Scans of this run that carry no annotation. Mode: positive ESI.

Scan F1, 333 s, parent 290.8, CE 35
123.0	3
206.9	100

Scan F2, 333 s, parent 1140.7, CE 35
1010.6	6
1011.6	2
1053.6	4
1054.6	4
1081.6	100
1082.7	58
1083.7	24
1084.7	5
1121.7	39
1122.7	23
1123.7	11

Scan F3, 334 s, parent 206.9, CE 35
123.0	100

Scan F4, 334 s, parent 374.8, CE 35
290.8	100
308.1	14
315.0	2

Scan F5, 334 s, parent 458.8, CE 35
206.9	16
290.8	100
374.0	3
374.7	27

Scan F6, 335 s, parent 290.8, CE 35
123.0	3
206.9	100
208.0	2

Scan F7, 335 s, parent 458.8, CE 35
207.0	15
290.8	100
374.7	25

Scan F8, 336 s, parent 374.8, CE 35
290.8	100
308.1	10

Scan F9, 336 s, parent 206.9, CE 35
123.0	100

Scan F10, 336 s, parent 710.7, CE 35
290.9	12
374.7	5
458.6	32
542.4	100
543.1	2
543.8	2
574.5	4
604.7	4
624.5	5
625.7	9
626.5	23
646.5	5
663.9	3
664.8	2
686.8	2

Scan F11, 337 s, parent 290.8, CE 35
123.0	3
206.9	100
207.9	2

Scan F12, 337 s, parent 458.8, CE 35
206.9	15
290.8	100
374.6	25

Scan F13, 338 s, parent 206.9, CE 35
122.9	100

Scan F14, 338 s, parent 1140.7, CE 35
1010.5	5
1053.6	4
1054.7	3
1081.6	100
1082.7	57
1083.7	17
1084.7	5
1092.0	2
1111.7	2
1121.6	37
1122.7	27
1123.7	7

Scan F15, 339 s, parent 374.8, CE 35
290.8	100
308.0	9

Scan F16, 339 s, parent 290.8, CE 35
123.1	3
206.9	100
207.9	2

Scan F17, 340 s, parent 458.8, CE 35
207.0	16
290.8	100
374.6	25

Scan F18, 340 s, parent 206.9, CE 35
122.9	100

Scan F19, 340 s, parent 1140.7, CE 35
879.5	2
1010.6	4
1011.7	3
1053.7	4
1054.7	2
1081.6	100
1082.6	68
1083.6	27
1084.7	5
1111.7	3
1121.7	42
1122.7	27
1123.7	10
1124.7	2

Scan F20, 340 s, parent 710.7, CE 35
290.8	9
374.6	4
458.5	29
459.5	3
542.5	100
543.6	3
623.9	2
625.5	2
626.4	22
664.0	2
664.9	3

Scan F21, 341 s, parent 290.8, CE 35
123.0	3
206.9	100

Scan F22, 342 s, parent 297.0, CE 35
251.1	100

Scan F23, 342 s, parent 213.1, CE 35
195.1	19
196.1	100
197.1	6

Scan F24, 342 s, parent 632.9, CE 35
209.1	8
250.9	14
290.8	17
421.2	63
422.1	7
456.6	26
457.9	14
459.0	34
463.1	42
464.0	10
499.0	53
500.3	9
501.0	42
546.9	100
548.0	28
548.8	34
549.7	10
585.6	14
586.6	11
594.8	63
595.6	21
596.2	7

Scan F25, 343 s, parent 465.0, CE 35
251.1	100
252.1	15
253.2	21
291.1	5
380.2	2
381.1	30
418.8	10
426.2	2
427.2	4

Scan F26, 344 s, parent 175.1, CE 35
60.1	49
70.0	8
112.0	6
114.3	4
115.1	4
116.1	52
117.1	3
130.1	35
140.1	3
157.1	70
158.1	100
159.2	5

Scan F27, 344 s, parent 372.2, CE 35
154.2	12
198.2	100
199.3	8

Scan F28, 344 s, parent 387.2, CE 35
196.2	12
213.1	100
214.2	4
253.0	4

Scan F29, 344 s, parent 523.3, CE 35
175.2	45
349.1	100
350.2	6
351.9	4
379.0	11
381.0	3

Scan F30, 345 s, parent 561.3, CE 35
196.2	2
204.2	3
213.3	17
386.4	14
387.1	100
388.0	6
418.1	3
427.0	7
428.0	8
429.0	11
500.1	3
500.7	3

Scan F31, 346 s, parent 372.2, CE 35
154.2	8
198.2	100
199.2	7

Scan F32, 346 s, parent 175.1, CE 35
60.0	50
70.1	8
112.1	7
114.2	4
115.2	4
116.1	60
117.1	3
130.1	39
131.2	3
140.2	3
157.1	68
158.2	100
159.1	8

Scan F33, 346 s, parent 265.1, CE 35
133.1	100

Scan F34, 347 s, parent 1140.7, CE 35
1010.7	4
1011.6	3
1053.6	4
1081.7	100
1082.7	64
1083.7	20
1084.7	6
1111.6	3
1121.7	36
1122.7	18
1123.7	10
1124.7	3

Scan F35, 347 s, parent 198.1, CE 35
60.1	2
95.0	7
154.1	100
155.2	10

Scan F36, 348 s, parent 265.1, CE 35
133.1	100

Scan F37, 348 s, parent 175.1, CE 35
60.1	52
70.1	9
112.2	7
114.1	5
115.3	4
116.0	60
117.1	3
130.0	44
131.1	3
140.2	3
157.2	74
158.1	100
159.1	9

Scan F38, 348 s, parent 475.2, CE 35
133.2	90
134.3	7
254.9	18
295.2	39
341.3	98
342.2	100
343.1	23
362.2	73
378.2	26
444.1	20
456.4	38

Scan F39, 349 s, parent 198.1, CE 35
60.1	2
95.1	7
154.2	100
155.2	9

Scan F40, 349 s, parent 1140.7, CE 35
1010.6	5
1011.8	3
1037.8	2
1053.6	3
1054.6	3
1055.8	3
1077.8	2
1081.6	100
1082.7	67
1083.8	16
1084.6	8
1111.7	4
1121.7	43
1122.7	27
1123.7	10
1124.7	3

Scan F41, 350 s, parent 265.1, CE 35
133.1	100

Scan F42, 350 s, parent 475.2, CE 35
133.0	20
134.2	12
184.2	60
206.4	28
287.0	13
289.3	21
328.9	35
338.0	13
339.2	31
341.4	16
342.0	100
343.1	61
345.0	19
377.1	18
378.1	58
386.9	10
441.3	24
445.5	18
446.5	9
457.1	36
458.2	14
459.4	20

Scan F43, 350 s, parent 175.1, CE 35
60.0	49
70.2	9
72.1	2
112.2	7
114.2	3
115.1	3
116.1	54
117.1	3
130.1	39
131.2	3
140.1	4
157.1	74
158.1	100
159.1	7

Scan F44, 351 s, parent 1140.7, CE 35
1010.7	4
1053.6	5
1054.7	2
1081.6	100
1082.6	59
1083.6	24
1084.7	8
1121.7	38
1122.7	21
1123.8	8

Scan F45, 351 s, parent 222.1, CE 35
133.1	100
147.2	2
163.0	13
203.1	8
204.2	3

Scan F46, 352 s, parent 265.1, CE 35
122.1	7
133.1	100
144.1	4

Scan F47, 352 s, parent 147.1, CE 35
101.0	2
130.0	100
131.1	6

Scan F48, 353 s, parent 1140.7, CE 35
1010.5	6
1011.6	2
1081.6	100
1082.6	44
1083.7	13
1084.7	5
1111.9	3
1112.8	2
1121.7	37
1122.8	15
1123.7	9
1124.6	2

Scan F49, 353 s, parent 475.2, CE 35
184.1	100
185.2	5
329.2	9
378.2	2

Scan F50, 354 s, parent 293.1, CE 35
116.0	2
130.0	5
133.1	2
147.1	100
159.2	2
274.2	8

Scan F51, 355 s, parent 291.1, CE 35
115.2	15
116.1	21
131.1	2
133.2	29
158.1	42
159.1	10
175.1	4
176.1	12
228.1	26
229.4	3
246.3	6
273.2	100
274.2	17

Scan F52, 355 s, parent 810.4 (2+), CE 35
421.2	4
666.1	20
667.0	4
671.6	6
679.9	37
680.5	35
681.3	7
722.6	14
723.6	4
728.2	5
736.6	100
737.5	17
738.2	3
788.1	17
793.5	18
994.6	4
1065.5	11
1164.6	19
1165.6	10
1166.7	5
1221.5	9
1222.7	5

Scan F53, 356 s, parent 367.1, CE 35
104.2	75
105.2	7
184.1	100
185.0	7
198.2	23
221.4	3
222.2	5
252.3	2
308.1	3
348.0	3
349.1	8

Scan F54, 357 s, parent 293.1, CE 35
116.2	3
117.2	3
130.2	5
133.1	2
134.2	3
147.2	100
158.1	3
159.1	5
229.3	4
274.2	21
275.2	5

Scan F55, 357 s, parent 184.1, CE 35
60.1	13
71.1	2
86.1	100
87.1	6
125.0	32
166.1	5
167.0	10

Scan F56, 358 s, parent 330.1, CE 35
184.2	100
213.2	6
286.2	5
311.1	33
312.2	6
313.0	3

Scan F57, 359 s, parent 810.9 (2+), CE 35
308.4	2
666.1	11
667.1	6
680.1	52
681.0	9
722.5	7
723.6	3
727.5	7
736.6	100
737.7	12
780.3	3
787.9	9
788.8	6
792.6	3
793.4	3
994.3	5
1065.6	6
1066.6	5
1164.6	19
1165.6	10
1221.7	8
1222.7	5

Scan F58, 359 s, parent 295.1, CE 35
148.0	100
207.2	2
277.1	3

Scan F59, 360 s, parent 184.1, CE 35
60.0	13
71.1	3
86.1	100
87.1	5
125.1	30
166.2	4
167.1	10

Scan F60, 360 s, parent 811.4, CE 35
308.3	8
439.6	4
456.2	4
538.4	4
657.2	5
666.4	25
667.1	4
671.7	3
679.8	37
680.5	56
681.6	10
722.4	15
723.4	10
727.8	12
728.5	4
736.3	98
737.1	100
738.1	5
788.2	23
789.3	7
793.1	7
794.2	9

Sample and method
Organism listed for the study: Glycine max
MS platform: LTQ-FT (Thermo Fisher Scientific)
Sample: tissue: green seed; organism: Glycine max; cultivar: Kamogawashichiri
Project: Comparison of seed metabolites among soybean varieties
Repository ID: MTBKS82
